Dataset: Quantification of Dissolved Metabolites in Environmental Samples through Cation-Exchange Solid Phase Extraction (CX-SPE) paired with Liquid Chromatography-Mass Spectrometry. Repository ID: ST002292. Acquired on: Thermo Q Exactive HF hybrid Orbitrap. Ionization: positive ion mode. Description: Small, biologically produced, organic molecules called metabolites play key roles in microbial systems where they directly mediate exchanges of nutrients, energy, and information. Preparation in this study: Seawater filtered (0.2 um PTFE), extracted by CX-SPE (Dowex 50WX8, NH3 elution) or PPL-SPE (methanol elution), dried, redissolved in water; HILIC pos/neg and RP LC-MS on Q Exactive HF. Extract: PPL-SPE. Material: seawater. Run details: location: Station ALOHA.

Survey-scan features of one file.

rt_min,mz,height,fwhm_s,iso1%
0.04,101.096,8.7e5,6,-
0.04,91.055,8.4e5,5,-
0.04,297.082,4.0e5,6,-
0.04,149.045,2.3e5,5,-
0.06,95.050,1.0e6,6,-
0.06,170.027,3.3e5,5,-
0.06,97.029,3.0e5,6,-
0.06,391.284,2.6e5,8,32
0.06,107.050,2.6e5,6,-
0.06,97.065,2.1e5,6,-
0.07,214.089,1.4e8,6,11
0.07,158.027,1.9e7,6,6
0.07,141.000,5.9e6,6,6
0.07,77.039,2.7e6,6,7
0.07,219.047,8.9e5,6,11
0.07,105.045,6.7e5,6,-
0.07,228.069,4.7e5,5,-
0.09,81.045,5.8e6,4,-
0.09,60.045,4.6e6,3,7
0.09,98.072,4.5e6,3,-
0.09,99.056,3.5e6,3,-
0.09,112.063,3.3e6,3,-
0.09,137.082,2.7e6,5,-
0.09,83.061,2.5e6,3,-
0.09,120.056,2.4e6,6,-
0.09,68.050,1.8e6,3,-
0.09,231.116,1.7e6,4,9
0.09,125.082,1.6e6,3,-
0.09,107.061,1.6e6,4,-
0.09,212.074,1.4e6,6,11
0.09,100.040,1.3e6,4,-
0.09,111.079,1.1e6,5,-
0.09,167.093,1.0e6,4,-
0.09,96.056,9.6e5,3,-
0.09,110.072,9.1e5,6,-
0.09,202.109,9.1e5,5,-
0.09,67.030,8.8e5,4,-
0.09,71.061,8.4e5,5,-
0.09,149.082,8.1e5,3,-
0.09,111.056,6.7e5,5,-
0.09,153.090,6.2e5,3,-
0.09,69.045,5.4e5,3,-
0.09,72.045,5.3e5,4,-
0.09,135.079,5.2e5,3,-
0.09,140.082,5.1e5,3,-
0.09,113.071,4.8e5,4,-
0.09,138.066,4.4e5,3,-
0.09,93.045,4.1e5,6,-
0.09,97.040,2.7e5,4,-
0.11,84.056,3.9e7,3,-
0.11,85.040,2.2e7,3,-
0.11,123.079,9.9e6,5,-
0.11,124.087,8.3e6,3,6
0.11,126.066,5.3e6,3,-
0.11,112.051,1.8e6,3,-
0.11,125.071,5.3e5,4,-
0.12,74.097,3.2e7,3,5
0.12,111.092,6.5e6,4,-
0.12,88.076,2.4e6,7,-
0.12,72.081,1.7e6,15,-
0.12,99.092,1.4e6,4,-
0.12,87.092,1.2e6,4,-
0.12,97.077,9.4e5,4,-
0.12,115.123,5.2e5,5,-
0.12,102.092,5.2e5,54,-
0.12,61.040,4.2e5,9,-
0.14,90.092,3.4e6,8,-
0.14,382.130,7.1e5,7,-
0.14,428.276,6.0e5,10,-
0.14,134.118,4.3e5,8,-
0.14,73.040,2.8e5,20,-
0.14,269.035,2.7e5,12,-
0.14,257.153,2.4e5,8,-
0.14,341.104,2.0e5,11,-
0.15,296.046,1.8e6,16,4
0.15,270.148,1.3e6,20,9
0.15,338.342,1.0e6,14,22
0.15,177.055,4.6e5,19,11
0.17,149.023,1.3e6,101,10
0.17,223.097,3.1e5,19,14
0.19,309.041,4.3e6,70,4
0.19,354.099,6.6e5,23,6
0.19,91.030,2.3e5,6,-
0.21,441.271,2.6e5,32,-
0.22,276.196,2.2e5,128,-
0.25,340.083,2.7e5,85,-
0.32,367.094,1.0e7,85,-
0.32,128.954,2.6e5,14,-
0.35,130.159,2.6e5,16,-
0.43,92.037,2.9e6,773,6
0.61,130.159,2.6e5,34,-
0.64,91.030,3.6e5,147,-
0.65,87.056,4.1e5,127,-
0.67,75.056,3.8e5,203,-
0.79,265.004,2.4e5,89,-
1.12,383.218,3.0e5,467,-
1.19,368.099,6.3e5,86,-
1.19,272.970,2.4e5,88,-
1.23,445.165,4.1e5,78,-
1.38,93.022,2.8e5,282,-
1.49,473.265,3.0e5,15,31
1.50,268.170,3.1e5,12,27
1.59,185.154,3.3e5,10,14
1.62,158.154,4.3e5,10,9
1.65,309.227,4.9e5,11,13
1.67,113.060,3.4e5,10,-
1.68,217.107,4.5e5,9,12
1.68,436.231,2.9e5,13,23
1.68,298.186,2.6e5,9,-
1.68,480.258,2.4e5,14,25
1.70,251.185,1.1e6,10,14
1.70,358.244,4.9e5,11,17
1.70,163.133,4.4e5,9,-
1.72,392.205,3.0e5,11,-
1.73,314.217,1.3e6,8,15
1.73,564.359,1.1e6,15,25
1.73,237.133,3.2e5,8,-
1.73,254.160,2.9e5,8,-
1.73,297.191,2.6e5,9,-
1.75,348.179,3.4e5,9,-
1.75,136.112,2.9e5,9,-
1.76,520.333,3.1e6,14,26
1.76,270.191,1.9e6,8,11
1.76,253.165,1.5e6,8,12
1.76,87.045,4.6e5,9,-
1.76,194.154,3.3e5,11,13
1.76,193.107,3.2e5,7,-
1.76,210.134,2.5e5,6,-
1.76,372.222,2.3e5,8,-
1.76,181.101,2.1e5,13,-
1.78,198.128,7.7e6,12,15
1.78,476.307,4.5e6,12,22
1.79,91.055,1.5e6,13,7
1.79,304.152,2.4e5,8,-
1.81,432.281,5.3e6,11,21
1.81,209.138,1.9e6,7,9
1.81,226.165,7.2e5,7,-
1.81,122.097,4.8e5,10,-
1.81,287.126,3.1e5,8,-
1.81,534.312,3.0e5,11,28
1.84,193.144,5.5e5,7,-
1.86,388.254,6.8e6,10,19
1.86,156.138,4.2e5,9,11
1.86,328.196,3.2e5,7,-
1.87,550.344,7.8e5,15,26
1.87,371.228,4.3e5,10,-
1.87,594.370,3.8e5,15,25
1.87,243.100,3.3e5,7,-
1.87,135.102,2.7e5,5,-
1.89,490.286,6.8e5,8,25
1.89,165.112,4.2e5,6,-
1.90,327.201,1.3e6,8,14
1.92,344.228,8.3e6,8,16
1.92,144.081,2.6e5,8,-
1.93,506.318,1.3e6,11,23
1.95,300.202,8.5e6,8,13
1.95,283.175,5.2e6,8,13
1.95,462.291,1.2e6,11,23
1.95,446.260,1.1e6,9,-
2.00,284.170,4.8e5,7,-
2.00,447.263,2.5e5,9,-
2.00,130.065,2.4e5,8,-
2.01,428.249,3.0e5,10,21
2.03,418.265,1.1e6,10,19
2.03,498.402,6.4e5,16,33
2.03,284.207,5.0e5,6,13
2.03,470.371,4.9e5,14,-
2.04,239.149,1.6e7,6,11
2.04,453.344,1.1e7,16,25
2.04,256.176,5.2e6,6,10
2.04,511.397,1.2e6,15,29
2.04,109.076,3.2e5,12,-
2.04,475.326,2.2e5,15,-
2.06,100.076,1.3e6,6,6
2.06,80.050,1.0e6,8,6
2.06,138.091,4.2e5,12,-
2.07,402.234,1.9e6,8,18
2.07,384.223,4.1e5,10,17
2.07,183.102,2.2e5,12,-
2.09,191.092,2.6e5,6,-
2.10,374.239,9.0e5,9,17
2.10,139.087,2.2e5,14,-
2.14,195.123,1.8e7,7,9
2.14,114.092,6.6e6,6,7
2.14,240.181,9.7e5,7,13
2.14,133.086,5.8e5,12,-
2.14,177.112,3.8e5,8,-
2.14,340.260,3.0e5,11,19
2.15,212.149,2.0e6,7,7
2.15,124.076,1.0e6,7,-
2.15,103.087,6.1e5,5,-
2.15,240.144,6.0e5,6,-
2.15,340.197,5.4e5,8,13
2.15,89.060,3.8e5,7,-
2.15,223.118,2.6e5,6,-
2.15,217.105,2.1e5,7,-
2.18,330.212,8.2e5,7,17
2.18,313.186,2.9e5,8,-
2.20,358.207,3.4e6,6,17
2.20,195.113,5.6e5,7,-
